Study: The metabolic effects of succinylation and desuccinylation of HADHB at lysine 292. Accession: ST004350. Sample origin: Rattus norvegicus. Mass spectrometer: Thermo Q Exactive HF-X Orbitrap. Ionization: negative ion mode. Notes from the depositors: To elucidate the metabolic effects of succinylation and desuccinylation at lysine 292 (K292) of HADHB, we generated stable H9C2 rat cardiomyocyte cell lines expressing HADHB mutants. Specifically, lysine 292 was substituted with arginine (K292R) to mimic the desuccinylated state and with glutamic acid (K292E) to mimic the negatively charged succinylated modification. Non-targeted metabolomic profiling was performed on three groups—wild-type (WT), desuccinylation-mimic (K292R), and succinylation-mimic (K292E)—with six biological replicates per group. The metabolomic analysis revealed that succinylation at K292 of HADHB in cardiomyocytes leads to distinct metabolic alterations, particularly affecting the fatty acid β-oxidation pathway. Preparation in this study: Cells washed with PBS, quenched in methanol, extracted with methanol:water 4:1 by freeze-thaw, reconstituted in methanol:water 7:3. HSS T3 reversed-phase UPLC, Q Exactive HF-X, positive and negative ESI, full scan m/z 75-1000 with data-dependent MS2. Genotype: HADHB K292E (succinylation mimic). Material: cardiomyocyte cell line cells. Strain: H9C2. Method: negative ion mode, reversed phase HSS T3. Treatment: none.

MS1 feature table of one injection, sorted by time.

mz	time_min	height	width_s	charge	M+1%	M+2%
250.8426	0.82	1.7e6	13	-	-	-
272.9075	0.82	1.7e6	4	-	-	-
274.9024	0.82	1.3e6	9	-	-	-
252.8573	0.82	1.3e6	7	-	-	-
408.7638	0.84	4.7e6	13	-	-	-
548.7242	0.84	4.0e6	7	-	-	-
430.8093	0.84	3.8e6	5	-	-	-
406.7625	0.84	3.5e6	14	-	-	-
364.7799	0.84	2.9e6	13	-	-	-
296.8864	0.84	2.5e6	10	-	-	-
646.5683	0.84	2.1e6	12	-	-	-
630.7250	0.84	2.1e6	8	-	-	-
610.6741	0.84	1.9e6	9	-	-	-
546.7274	0.84	1.6e6	8	-	-	-
816.4620	0.84	1.3e6	5	-	-	-
94.9318	0.85	2.8e6	7	-	-	-
506.6235	0.85	2.5e6	5	-	-	-
206.9376	0.85	1.3e6	4	-	-	-
306.8211	0.86	3.3e6	14	-	-	-
660.5490	0.86	2.8e6	5	-	-	-
381.7373	0.86	1.9e6	7	-	-	-
428.7326	0.86	1.7e6	6	-	-	-
354.8027	0.86	1.3e6	4	-	-	-
501.6357	0.86	1.3e6	6	-	-	-
676.5154	0.86	1.1e6	4	-	-	-
406.7355	0.86	9.5e5	7	-	-	-
96.9589	0.87	5.3e6	6	-	-	-
408.7417	0.87	5.3e6	10	-	-	-
92.9182	0.87	3.7e6	4	-	-	-
514.6471	0.87	3.0e6	5	-	-	-
117.0179	0.87	2.9e6	7	-	-	-
379.7393	0.87	2.5e6	10	-	-	-
428.7087	0.87	2.0e6	6	-	-	-
778.4592	0.87	2.0e6	4	-	-	-
516.6049	0.87	1.9e6	4	-	-	-
356.8234	0.87	1.7e6	10	-	-	-
718.5059	0.87	1.6e6	4	-	-	-
796.4148	0.87	1.6e6	6	-	-	-
404.6861	0.87	1.5e6	6	-	-	-
350.7616	0.87	1.4e6	7	-	-	-
78.9607	0.87	1.3e6	7	-	-	-
96.9865	0.89	3.3e6	17	-	-	-
466.7002	0.89	3.3e6	5	-	-	-
760.4846	0.89	2.4e6	5	-	-	-
497.6803	0.89	2.4e6	5	-	-	-
604.5882	0.89	2.2e6	4	-	-	-
450.7112	0.89	2.0e6	13	-	-	-
574.6075	0.89	2.0e6	4	-	-	-
488.6680	0.89	1.9e6	6	-	-	-
508.7172	0.89	1.9e6	9	-	-	-
268.8180	0.89	1.4e6	7	-	-	-
398.6955	0.89	1.3e6	4	-	-	-
368.7764	0.89	1.2e6	4	-	-	-
644.5779	0.90	3.2e6	10	-	-	-
581.5907	0.90	2.2e6	4	-	-	-
521.6330	0.90	1.6e6	5	-	-	-
487.6626	0.90	1.6e6	6	-	-	-
351.7589	0.90	1.3e6	5	-	-	-
662.5492	0.91	2.0e6	7	-	-	-
480.6973	0.91	1.5e6	7	-	-	-
150.8793	0.91	1.3e6	6	-	-	-
396.8936	0.94	5.0e6	2	-	-	-
200.9722	0.94	4.4e6	3	-	-	-
239.9242	0.94	1.7e6	6	-	-	-
572.7636	0.94	1.7e6	11	-	-	-
255.2321	0.95	5.4e6	3	-	-	-
101.0232	0.95	5.2e6	5	-	-	-
260.9762	0.95	4.9e6	4	-	-	-
203.0199	0.95	4.9e6	4	-	-	-
121.0285	0.95	2.7e6	5	-	-	-
161.9929	0.95	2.4e6	2	-	-	-
115.0391	0.95	2.3e6	7	-	-	-
178.0060	0.95	1.7e6	5	-	-	-
161.0444	0.95	1.7e6	12	-	-	-
410.9657	0.95	1.1e6	5	-	-	-
104.0342	0.96	5.5e6	4	-	-	-
168.0421	0.96	4.5e6	5	-	-	-
174.0874	0.96	4.1e6	4	-	-	-
183.9617	0.96	3.5e6	5	-	-	-
240.9764	0.96	3.3e6	5	-	-	-
126.0021	0.96	2.7e6	4	-	-	-
79.9564	0.96	2.2e6	2	-	-	-
127.0503	0.96	2.2e6	3	-	-	-
355.0041	0.96	2.0e6	5	-	-	-
205.0161	0.96	1.4e6	4	-	-	-
241.9213	0.96	1.2e6	5	-	-	-
197.9692	0.96	1.1e6	8	-	-	-
357.0486	0.97	5.3e6	4	-	-	-
386.7616	0.97	4.9e6	8	-	-	-
244.0218	0.97	4.7e6	3	-	-	-
335.0677	0.97	4.3e6	4	-	-	-
206.0012	0.97	3.9e6	4	-	-	-
277.0317	0.97	3.4e6	5	-	-	-
280.0352	0.97	3.1e6	4	-	-	-
221.9837	0.97	3.1e6	3	-	-	-
158.8456	0.97	2.9e6	2	-	-	-
131.0815	0.97	2.8e6	3	-	-	-
415.0065	0.97	2.7e6	4	-	-	-
287.9856	0.97	2.5e6	4	-	-	-
181.0374	0.97	2.3e6	3	-	-	-
166.0378	0.97	2.2e6	5	-	-	-
345.9454	0.97	2.2e6	5	-	-	-
301.9237	0.97	1.9e6	5	-	-	-
480.1128	0.97	1.8e6	7	-	-	-
129.0182	0.97	1.2e6	10	-	-	-
227.9825	0.97	1.2e6	4	-	-	-
388.7114	0.97	1.1e6	5	-	-	-
130.0497	0.97	1.1e6	8	-	-	-
172.8294	0.97	9.3e5	7	-	-	-
266.0039	0.99	5.1e6	4	-	-	-
396.8422	0.99	3.2e6	6	-	-	-
258.0561	0.99	2.4e6	6	-	-	-
404.7321	0.99	1.8e6	7	-	-	-
80.9619	0.99	1.8e6	8	-	-	-
452.7562	0.99	1.7e6	7	-	-	-
344.7776	0.99	1.6e6	7	-	-	-
230.8574	0.99	1.2e6	7	-	-	-
466.7329	0.99	1.2e6	4	-	-	-
532.7426	0.99	1.1e6	4	-	-	-
250.8590	1.00	5.8e6	8	-	-	-
136.9165	1.00	5.6e6	9	-	-	-
452.8036	1.00	5.4e6	8	-	-	-
454.8007	1.00	3.2e6	9	-	-	-
78.9558	1.00	3.2e6	9	-	-	-
512.7560	1.00	3.1e6	5	-	-	-
346.7734	1.00	3.0e6	8	-	-	-
288.8161	1.00	2.7e6	8	-	-	-
348.8187	1.00	2.6e6	7	-	-	-
256.8755	1.00	2.5e6	8	-	-	-
474.7851	1.00	2.4e6	4	-	-	-
510.7620	1.00	2.4e6	4	-	-	-
394.7972	1.00	2.3e6	8	-	-	-
172.8984	1.00	2.3e6	7	-	-	-
252.8565	1.00	2.0e6	7	-	-	-
254.9019	1.00	2.0e6	2	-	-	-
406.7777	1.00	1.8e6	4	-	-	-
508.7172	1.00	1.7e6	7	-	-	-
296.8686	1.00	1.7e6	4	-	-	-
168.8570	1.00	1.6e6	6	-	-	-
534.7415	1.00	1.4e6	4	-	-	-
510.7186	1.00	1.2e6	4	-	-	-
402.7352	1.00	9.9e5	5	-	-	-
161.8413	1.00	9.8e5	5	-	-	-
106.9796	1.00	9.8e5	8	-	-	-
135.0290	1.01	5.7e6	6	-	-	-
252.9041	1.01	3.9e6	10	-	-	-
290.8609	1.01	1.9e6	7	-	-	-
228.8606	1.01	1.9e6	7	-	-	-
312.8599	1.01	1.7e6	9	-	-	-
96.7186	1.01	1.3e6	5	-	-	-
97.2192	1.01	1.3e6	8	-	-	-
290.8129	1.01	8.4e5	5	-	-	-
197.0217	1.02	3.8e6	11	-	-	-
201.8009	1.02	2.0e6	9	-	-	-
408.7743	1.02	1.6e6	7	-	-	-
410.8184	1.02	1.6e6	7	-	-	-
334.7950	1.02	1.4e6	7	-	-	-
128.9768	1.02	1.2e6	11	-	-	-
89.0263	1.02	9.4e5	5	-	-	-
156.9174	1.02	9.1e5	6	-	-	-
199.0185	1.04	1.3e6	11	-	-	-
105.0179	1.05	3.2e6	6	-	-	-
110.9843	1.07	4.9e6	12	-	-	-
259.8080	1.07	9.0e5	6	-	-	-
283.0513	1.09	4.0e6	4	-	-	-
231.0448	1.09	3.2e6	7	-	-	-
193.8150	1.09	8.4e5	6	-	-	-
96.9809	1.10	2.9e6	6	-	-	-
514.8028	1.10	2.9e6	3	-	-	-
155.8644	1.10	2.0e6	9	-	-	-
233.1537	1.10	1.2e6	11	-	-	-
184.0195	1.11	1.7e6	6	-	-	-
412.8818	1.12	5.7e6	7	-	-	-
187.0387	1.12	5.3e6	7	-	-	-
259.0210	1.12	5.2e6	5	-	-	-
252.4900	1.12	4.9e6	5	-	-	-
240.9764	1.12	4.4e6	7	-	-	-
136.8909	1.12	3.6e6	5	-	-	-
246.0204	1.12	3.6e6	3	-	-	-
343.0532	1.12	2.4e6	2	-	-	-
196.9503	1.12	2.3e6	6	-	-	-
292.9226	1.14	5.7e6	4	-	-	-
156.9899	1.14	4.3e6	65	-	-	-
386.0320	1.14	3.5e6	5	-	-	-
481.9759	1.14	3.5e6	8	-	-	-
168.9899	1.14	3.4e6	4	-	-	-
308.9779	1.14	3.4e6	4	-	-	-
76.5182	1.14	3.1e6	3	-	-	-
97.9581	1.14	2.7e6	4	-	-	-
166.9739	1.14	2.7e6	5	-	-	-
240.4842	1.14	2.6e6	4	-	-	-
158.9243	1.14	2.5e6	4	-	-	-
185.0213	1.14	2.4e6	14	-	-	-
628.0553	1.14	2.0e6	26	-	-	-
106.5044	1.14	1.9e6	3	-	-	-
547.9577	1.14	1.9e6	5	-	-	-
401.0134	1.14	1.7e6	6	-	-	-
545.9801	1.15	5.8e6	5	-	-	-
362.0510	1.15	5.4e6	4	-	-	-
257.0429	1.15	4.9e6	2	-	-	-
